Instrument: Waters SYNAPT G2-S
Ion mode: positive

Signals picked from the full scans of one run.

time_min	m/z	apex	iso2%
9.44	534.097	1.5e3	-
9.44	126.055	1.4e3	-
9.44	491.083	1.1e3	-
9.44	223.143	5.7e2	-
9.44	268.164	5.3e2	-
9.44	189.134	5.1e2	-
9.44	284.121	4.0e2	-
9.46	507.060	1.4e3	-
9.46	394.073	1.2e3	-
9.46	199.107	8.5e2	-
9.46	289.149	6.5e2	-
9.46	244.130	5.0e2	-
9.47	242.161	1.7e3	-
9.47	616.253	5.5e2	-
9.49	328.956	1.6e3	-
9.49	136.931	6.1e2	-
9.49	192.051	5.6e2	-
9.51	398.962	9.5e2	-
9.51	437.022	7.9e2	-
9.51	382.985	5.4e2	-
9.51	291.014	5.3e2	-
9.53	124.991	2.1e3	-
9.53	441.979	1.4e3	-
9.53	386.985	1.1e3	-
9.53	326.993	1.0e3	-
9.53	168.981	1.0e3	-
9.53	750.956	9.5e2	-
9.53	416.973	6.3e2	-
9.53	299.005	6.2e2	-
9.53	400.994	5.2e2	-
9.54	317.017	2.0e3	-
9.54	734.976	1.9e3	-
9.54	361.007	1.8e3	-
9.54	318.998	1.7e3	-
9.54	434.992	1.6e3	-
9.54	542.951	1.5e3	-
9.54	548.977	1.5e3	-
9.54	291.001	1.2e3	-
9.54	751.988	1.1e3	-
9.54	337.978	9.8e2	-
9.54	658.979	9.7e2	-
9.54	452.964	8.1e2	-
9.54	445.476	8.1e2	-
9.54	655.977	7.7e2	-
9.54	342.996	6.1e2	-
9.54	530.003	5.2e2	-
9.54	140.986	4.6e2	-
9.54	408.989	4.5e2	-
9.56	330.989	1.2e3	-
9.56	205.118	9.9e2	-
9.56	674.950	7.8e2	-
9.56	552.972	7.3e2	-
9.56	419.111	5.9e2	-
9.58	647.986	1.6e3	-
9.58	744.002	6.0e2	-
9.58	592.971	4.9e2	-
9.58	317.034	4.2e2	-
9.59	195.050	2.2e3	-
9.59	437.987	1.7e3	-
9.59	273.045	1.6e3	-
9.59	109.014	1.5e3	-
9.59	599.056	9.8e2	-
9.59	689.984	9.3e2	-
9.59	630.011	9.1e2	-
9.59	743.991	8.7e2	-
9.59	688.985	8.3e2	-
9.59	744.997	7.9e2	-
9.59	756.952	6.9e2	-
9.59	629.015	6.8e2	-
9.59	754.983	6.4e2	-
9.59	551.972	6.3e2	-
9.59	221.029	6.1e2	-
9.59	748.992	5.4e2	-
9.59	129.020	5.0e2	-
9.59	477.982	4.4e2	-
9.59	653.975	4.3e2	-
9.61	418.013	2.0e3	-
9.61	327.018	2.0e3	-
9.61	430.498	2.0e3	-
9.61	639.998	2.0e3	-
9.61	141.040	2.0e3	-
9.61	127.024	1.7e3	-
9.61	535.996	1.7e3	-
9.61	728.022	1.7e3	-
9.61	323.001	1.5e3	-
9.61	739.005	1.4e3	-
9.61	736.010	1.4e3	-
9.61	543.984	1.4e3	-
9.61	544.985	1.3e3	-
9.61	746.997	1.3e3	-
9.61	643.495	1.3e3	-
9.61	303.019	1.2e3	-
9.61	650.983	1.2e3	-
9.61	257.031	1.1e3	-
9.61	195.028	1.1e3	-
9.61	274.042	1.0e3	-
9.61	148.024	1.0e3	-
9.61	265.018	8.8e2	-
9.61	140.055	8.4e2	-
9.61	835.522	8.1e2	-
9.61	167.035	8.1e2	-
9.61	152.036	7.4e2	-
9.61	843.510	7.3e2	-
9.61	196.014	6.3e2	-
9.61	651.973	6.0e2	-
9.61	478.985	5.7e2	-
9.61	167.055	5.0e2	-
9.61	490.030	4.9e2	-
9.61	447.972	4.6e2	-
9.61	332.985	4.6e2	-
9.61	143.038	4.2e2	-
9.61	432.990	4.2e2	-
9.61	191.102	4.0e2	-
9.61	660.474	4.0e2	-
9.61	238.019	3.9e2	-
9.61	309.008	3.9e2	-
9.61	241.018	3.9e2	-
9.63	632.009	2.1e3	-
9.63	536.996	1.9e3	-
9.63	169.046	1.7e3	-
9.63	431.999	1.7e3	-
9.63	283.029	1.6e3	21
9.63	322.001	1.6e3	-
9.63	410.988	1.6e3	-
9.63	213.036	1.5e3	-
9.63	176.019	1.4e3	-
9.63	357.015	1.1e3	-
9.63	644.494	1.1e3	-
9.63	173.011	1.1e3	-
9.63	257.013	1.0e3	-
9.63	339.002	9.5e2	-
9.63	836.520	8.3e2	-
9.63	196.992	7.9e2	-
9.63	153.003	7.7e2	-
9.63	510.990	7.1e2	-
9.63	151.041	7.0e2	-
9.63	412.986	6.8e2	-
9.63	680.999	6.8e2	-
9.63	847.501	6.7e2	-
9.63	168.033	6.6e2	-
9.63	141.051	6.5e2	-
9.63	196.052	6.0e2	-
9.63	197.029	6.0e2	-
9.63	585.981	5.8e2	-
9.63	758.979	5.8e2	-
9.63	187.027	5.8e2	-
9.63	584.983	5.8e2	-
9.63	352.998	5.0e2	-
9.63	574.998	4.6e2	-
9.63	144.032	4.6e2	-
9.63	333.486	4.4e2	-
9.63	448.970	3.9e2	-
9.63	593.974	3.9e2	-
9.65	719.000	1.7e3	-
9.65	143.030	1.7e3	-
9.65	195.013	1.6e3	-
9.65	298.991	1.1e3	-
9.65	185.041	1.1e3	-
9.65	297.995	1.1e3	-
9.65	215.003	7.7e2	-
9.65	411.989	7.4e2	-
9.65	211.045	7.4e2	-
9.65	477.988	7.3e2	-
9.65	466.951	6.4e2	-
9.65	143.019	6.3e2	-
9.65	789.492	5.1e2	-
9.65	212.041	4.9e2	-
9.65	621.525	4.8e2	-
9.65	168.051	4.6e2	-
9.65	334.950	4.6e2	-
9.65	681.057	4.3e2	-
9.66	740.970	1.8e3	55
9.66	489.026	1.1e3	-
9.66	125.008	9.5e2	-
9.66	142.036	8.8e2	-
9.66	739.513	7.4e2	-
9.66	313.982	7.1e2	-
9.66	405.098	6.8e2	-
9.66	691.982	5.8e2	-
9.66	479.486	5.6e2	-
9.66	170.046	4.6e2	-
9.66	411.033	4.4e2	-
9.68	210.024	7.8e2	-
9.68	167.032	7.4e2	-
9.68	196.028	6.5e2	-
9.68	211.021	4.8e2	-
9.68	197.006	4.0e2	-
9.68	214.037	3.9e2	-
9.68	358.015	3.8e2	-
9.68	145.028	3.8e2	-
9.71	445.984	1.1e3	-
9.71	720.998	1.0e3	-
9.71	720.003	8.4e2	-
9.73	313.980	1.1e3	-
9.73	505.005	1.0e3	29
9.73	230.991	8.3e2	-
9.73	624.951	4.8e2	-
9.73	313.138	4.3e2	-
9.73	203.149	3.9e2	-
9.74	265.021	5.0e2	-
